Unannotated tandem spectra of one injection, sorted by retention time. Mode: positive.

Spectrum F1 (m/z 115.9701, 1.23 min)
97.990 100
98.004 82
110.973 41
114.093 50

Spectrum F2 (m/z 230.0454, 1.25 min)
107.050 34
124.051 67
144.085 36
152.956 37
160.941 35
165.910 34
168.922 41
173.933 44
191.941 37
200.949 100
210.123 36
215.994 35
217.094 35
220.028 34

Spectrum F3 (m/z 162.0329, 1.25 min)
88.952 52
97.959 49
101.950 26
106.965 64
115.969 73
116.050 26
116.935 25
124.975 67
128.051 40
133.981 91
134.946 28
142.987 43
144.047 100
145.956 34

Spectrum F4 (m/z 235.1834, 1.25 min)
94.046 53
119.964 60
120.083 80
121.076 51
148.109 59
164.927 60
172.969 50
173.928 100
186.062 68
198.932 69
200.931 86
216.933 77
218.937 80
222.955 66

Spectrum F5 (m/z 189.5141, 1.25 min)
89.046 45
103.955 43
116.932 100
120.982 46
133.013 44
134.943 46
144.046 97
146.061 47
152.951 61
154.976 42
161.953 42
162.056 48
163.041 42
182.915 42

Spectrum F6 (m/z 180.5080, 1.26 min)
97.970 52
101.954 39
122.020 36
122.086 35
122.957 35
133.979 38
134.941 100
140.960 36
144.049 54
149.994 39
152.952 70
162.061 54
169.967 36
170.026 37

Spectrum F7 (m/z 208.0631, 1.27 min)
106.066 9
107.050 9
116.052 17
134.063 12
138.968 8
140.962 11
144.046 100
145.051 12
148.043 20
149.044 8
158.973 11
162.058 30
163.065 11
176.984 9

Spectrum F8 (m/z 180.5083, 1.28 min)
97.973 77
101.948 47
109.080 36
113.963 70
116.932 62
120.959 37
130.967 34
133.982 35
134.945 100
142.020 37
150.053 34
152.955 55
158.970 53
174.973 34

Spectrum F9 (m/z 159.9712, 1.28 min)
101.960 54
105.036 53
116.049 97
116.933 51
123.048 51
125.975 56
128.048 54
130.994 60
133.053 48
134.946 50
144.046 45
146.985 100
152.956 52
154.953 50

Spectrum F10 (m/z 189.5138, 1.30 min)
116.936 64
121.966 76
125.991 61
132.067 52
134.945 100
135.942 55
140.972 57
143.998 51
144.963 53
152.951 83
168.927 71
170.959 51
171.037 59
172.047 53

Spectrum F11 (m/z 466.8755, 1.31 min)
240.088 32
298.020 32
308.912 57
316.851 41
325.341 34
330.368 32
334.868 55
341.247 33
370.886 100
380.354 31
381.201 36
398.835 33
409.119 32
419.893 34

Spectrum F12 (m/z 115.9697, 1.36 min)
82.679 10
106.964 98
115.970 100

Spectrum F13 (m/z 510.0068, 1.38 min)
384.979 46
388.899 100
389.889 45
391.323 60
402.221 52
405.857 51
407.860 59
414.357 60
420.925 65
431.377 56
436.131 53
457.815 45
489.155 59
508.263 46

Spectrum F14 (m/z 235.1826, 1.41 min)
134.909 20
134.943 24
137.110 100
167.916 24
177.918 21
183.937 19
186.940 19
193.948 19
194.908 42
200.929 34
204.928 19
218.936 30
230.934 20
231.943 21

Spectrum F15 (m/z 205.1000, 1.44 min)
100.954 21
106.962 15
116.053 15
118.066 100
130.066 28
132.086 25
140.962 14
142.065 27
143.073 31
145.013 14
146.059 32
148.044 13
159.090 18
162.916 15

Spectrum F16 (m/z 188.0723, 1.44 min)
90.952 36
95.052 33
115.059 59
118.066 100
120.956 53
122.949 63
132.083 36
136.949 45
140.959 59
143.075 63
158.971 40
160.913 34
170.964 35
178.953 35

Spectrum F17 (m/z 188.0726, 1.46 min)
115.054 100
116.931 49
118.065 64
122.953 31
134.947 31
138.046 31
138.964 51
140.963 31
143.076 49
144.082 50
144.984 43
146.074 32
149.062 36
168.933 44

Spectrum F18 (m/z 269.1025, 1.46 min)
111.078 49
123.044 54
126.092 50
134.943 100
147.043 50
148.111 56
190.903 57
200.105 51
204.934 56
210.877 46
212.910 54
230.089 59
260.907 56
266.914 50

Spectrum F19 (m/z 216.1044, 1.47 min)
97.971 44
103.052 53
109.959 42
117.961 44
138.951 42
146.985 47
157.926 42
158.927 42
170.967 48
172.041 42
174.979 100
179.932 42
181.985 63
193.948 44

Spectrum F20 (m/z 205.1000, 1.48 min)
115.056 53
118.066 100
130.065 31
132.081 32
140.963 29
142.068 46
142.928 19
143.073 43
144.081 32
146.061 38
170.059 41
182.991 24
189.073 18
200.950 18

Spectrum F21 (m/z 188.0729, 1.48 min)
91.055 28
100.936 29
115.052 56
117.057 32
118.068 100
118.948 29
125.991 30
126.049 27
134.939 28
140.964 83
141.059 29
158.973 42
170.962 50
177.983 30

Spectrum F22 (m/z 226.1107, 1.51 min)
100.952 31
113.968 32
116.931 31
124.051 40
126.057 100
127.042 45
139.093 32
146.927 35
148.010 32
164.924 32
169.948 49
191.943 40
192.956 34
201.928 31

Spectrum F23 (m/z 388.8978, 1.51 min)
149.022 45
172.075 42
204.937 40
254.140 45
258.873 100
260.917 64
290.908 71
291.857 48
293.877 42
294.898 96
299.913 42
304.903 45
329.389 66
333.352 43

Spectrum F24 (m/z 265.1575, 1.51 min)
116.930 26
123.094 38
134.945 37
140.043 23
148.094 22
165.103 100
166.109 25
168.085 24
191.936 24
193.898 27
200.948 22
222.102 23
234.952 34
254.955 37

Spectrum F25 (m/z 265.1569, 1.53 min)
123.092 22
126.996 12
147.920 12
165.103 100
166.015 12
200.927 22
212.916 13
216.937 19
218.935 21
230.905 14
236.909 13
239.937 12
248.951 14
265.155 29

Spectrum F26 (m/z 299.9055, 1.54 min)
128.984 64
194.911 100
203.097 72
212.917 84
213.128 61
214.919 87
225.906 70
231.080 71
231.922 59
231.943 71
246.077 59
254.982 76
267.962 68
274.933 66

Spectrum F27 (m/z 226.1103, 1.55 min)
111.044 11
113.963 12
116.975 18
123.095 11
126.056 100
127.040 21
127.058 33
134.945 23
136.977 11
152.958 16
167.919 15
186.959 11
192.057 12
192.963 12

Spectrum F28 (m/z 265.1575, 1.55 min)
116.964 14
121.037 13
123.056 24
123.092 29
150.002 13
152.960 14
165.104 100
174.943 14
182.939 12
190.922 13
203.061 13
218.943 16
236.951 31
265.160 17

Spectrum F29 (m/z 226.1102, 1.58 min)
101.952 13
106.068 13
118.951 13
126.056 100
127.042 41
136.042 13
139.991 14
141.964 15
146.915 15
162.944 14
166.948 13
178.909 14
183.958 13
194.928 13

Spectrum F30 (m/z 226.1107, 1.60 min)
101.952 13
109.992 12
110.069 13
116.934 23
116.988 13
125.047 12
126.056 100
127.039 37
134.938 15
151.934 13
169.000 14
177.900 13
182.130 13
200.948 13

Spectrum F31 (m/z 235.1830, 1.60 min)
145.080 43
157.953 45
168.928 77
171.944 43
178.916 44
185.950 47
194.967 50
198.929 100
207.050 47
215.967 52
216.946 48
217.936 44
218.941 99
221.113 48

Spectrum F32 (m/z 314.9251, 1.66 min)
207.116 53
224.914 53
230.892 53
234.997 51
253.916 50
265.077 50
273.891 94
276.913 68
278.905 76
286.154 58
291.905 67
294.922 100
296.915 99
313.184 53

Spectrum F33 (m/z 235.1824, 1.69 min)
121.046 59
150.912 53
152.951 60
155.904 53
163.046 52
171.040 53
174.990 53
194.919 58
198.929 100
200.924 55
200.953 61
210.929 67
212.922 72
218.938 87

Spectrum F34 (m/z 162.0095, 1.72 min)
97.959 70
106.964 73
110.952 40
113.008 36
115.971 75
116.935 39
120.949 47
124.973 80
133.979 100
138.938 43
142.989 66
145.978 41
146.086 45
152.955 39

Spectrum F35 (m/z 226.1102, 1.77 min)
69.916 33
101.950 79
107.981 37
120.084 46
120.952 36
126.056 100
152.954 33
155.921 40
159.955 36
162.936 45
168.924 34
174.893 35
175.135 35
183.904 37

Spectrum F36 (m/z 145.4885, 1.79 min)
88.954 45
91.066 25
97.960 57
106.962 73
115.052 25
115.971 57
116.931 40
124.014 52
124.975 47
127.982 25
128.064 25
133.982 66
142.985 100
143.073 30

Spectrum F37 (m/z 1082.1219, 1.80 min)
117.074 9
142.066 6
144.082 100
145.083 14
157.086 9
161.109 64
163.112 5
322.862 6
836.598 9
842.190 5
905.146 6
921.994 5
922.999 5
944.025 7

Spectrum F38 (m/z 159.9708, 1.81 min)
89.949 41
101.955 48
115.054 69
116.002 32
116.064 36
116.932 44
117.062 94
122.952 35
124.974 32
143.073 100
144.085 63
152.956 34
154.983 32
157.051 34

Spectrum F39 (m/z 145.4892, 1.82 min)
88.955 43
104.009 33
104.952 22
106.963 88
116.934 20
117.071 23
124.973 37
127.007 22
133.979 100
134.946 28
138.950 31
141.881 21
143.077 43
143.981 25

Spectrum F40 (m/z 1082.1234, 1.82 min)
118.060 9
143.078 9
144.082 100
144.113 5
145.078 11
157.046 11
161.110 81
162.111 28
173.100 5
837.974 6
848.903 6
868.105 9
921.998 6
927.569 7

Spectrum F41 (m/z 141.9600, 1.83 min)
100.852 12
114.049 41
115.060 45
115.965 43
116.932 100
117.074 34
126.045 27
133.000 28
133.984 10
138.933 34

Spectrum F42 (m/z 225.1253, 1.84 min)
97.971 35
110.063 32
116.930 37
126.060 100
128.939 34
134.945 66
140.961 73
146.024 32
157.948 41
160.913 33
161.107 90
165.943 49
166.968 45
182.009 36

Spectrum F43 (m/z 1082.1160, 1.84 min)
143.076 12
144.082 100
145.086 27
146.975 6
157.049 12
160.865 11
161.107 69
879.347 9
880.734 12
890.418 17
909.277 15
937.250 7
943.994 24
1062.995 7

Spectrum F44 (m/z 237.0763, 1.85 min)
119.960 55
138.968 82
154.941 55
160.056 58
164.986 75
173.933 74
174.903 57
182.886 63
190.065 55
198.924 55
200.931 85
218.945 100
219.937 66
234.951 65

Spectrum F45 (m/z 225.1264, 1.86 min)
101.950 60
107.062 34
116.935 25
118.077 24
122.951 34
134.099 26
134.947 35
146.092 23
147.094 33
156.974 24
161.108 100
162.115 35
176.982 25
194.914 28

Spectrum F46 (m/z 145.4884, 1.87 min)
88.953 22
97.958 25
97.996 16
106.966 54
107.962 14
115.971 28
116.933 19
124.026 19
124.974 28
133.980 100
134.977 15
135.979 20
142.988 15
143.987 15

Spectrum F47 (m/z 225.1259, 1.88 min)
97.990 45
101.950 57
114.945 38
116.931 79
120.927 35
126.058 54
128.948 35
133.046 37
134.944 100
140.953 34
153.956 34
161.110 68
174.993 40
207.942 34

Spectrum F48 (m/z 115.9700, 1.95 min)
97.998 100
111.561 27

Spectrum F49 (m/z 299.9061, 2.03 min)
194.912 82
205.053 48
215.888 49
229.068 52
229.959 58
231.937 58
248.944 50
251.911 49
254.131 50
267.901 49
267.953 57
268.921 51
269.923 100
272.208 49

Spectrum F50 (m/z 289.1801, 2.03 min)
101.062 81
174.062 31
194.914 28
198.086 28
201.075 28
212.916 31
212.936 26
220.912 27
228.886 28
229.917 29
242.952 30
264.913 27
271.925 26
289.182 100

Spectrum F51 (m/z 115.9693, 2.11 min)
88.952 100
97.963 20
110.981 73

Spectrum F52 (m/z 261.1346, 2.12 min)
133.978 35
134.942 71
142.988 75
143.997 45
157.004 37
164.968 52
167.933 44
182.981 49
214.924 57
220.959 38
236.946 100
238.927 48
242.946 38
254.955 39

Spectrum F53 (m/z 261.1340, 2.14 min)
97.992 70
145.003 54
162.013 55
172.963 48
187.073 52
200.928 86
203.912 61
217.937 95
218.946 92
235.944 58
236.950 100
253.941 57
254.961 68
261.133 72

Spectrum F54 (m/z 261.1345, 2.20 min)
101.952 39
105.072 49
116.968 33
133.980 46
142.984 59
152.952 39
170.972 33
200.927 100
218.940 58
230.926 81
236.950 46
242.918 34
254.953 47
261.135 77

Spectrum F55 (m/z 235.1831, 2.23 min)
100.992 55
130.908 57
144.994 57
154.021 60
166.028 68
178.928 86
182.934 65
183.916 100
198.923 80
200.931 68
203.924 57
204.917 63
216.930 69
218.952 60

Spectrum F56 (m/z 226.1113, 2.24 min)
97.970 97
128.944 67
134.945 77
139.986 60
145.931 91
147.933 57
152.953 89
162.008 54
162.935 52
164.933 100
174.982 52
178.948 65
180.953 89
226.110 72

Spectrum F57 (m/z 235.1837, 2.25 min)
121.938 40
136.979 34
157.011 32
158.926 47
160.912 36
162.069 33
163.937 38
176.970 41
182.942 32
183.914 45
191.939 49
198.924 94
200.930 100
203.932 35

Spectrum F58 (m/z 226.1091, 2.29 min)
114.957 62
134.944 72
139.963 68
142.925 62
152.953 100
161.017 61
168.966 77
174.987 92
177.903 62
183.947 69
186.119 86
186.967 65
191.945 67
193.962 64

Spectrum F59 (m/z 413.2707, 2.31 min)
114.102 31
163.048 35
224.899 32
240.900 58
284.875 32
289.892 33
292.910 54
306.904 35
310.916 38
313.208 45
334.873 53
347.881 31
368.898 44
370.887 100

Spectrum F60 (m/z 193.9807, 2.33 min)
107.050 39
116.934 89
118.927 27
122.951 31
134.944 100
135.940 26
140.964 39
141.957 27
150.910 26
152.970 36
157.936 31
158.976 44
168.966 32
170.975 38
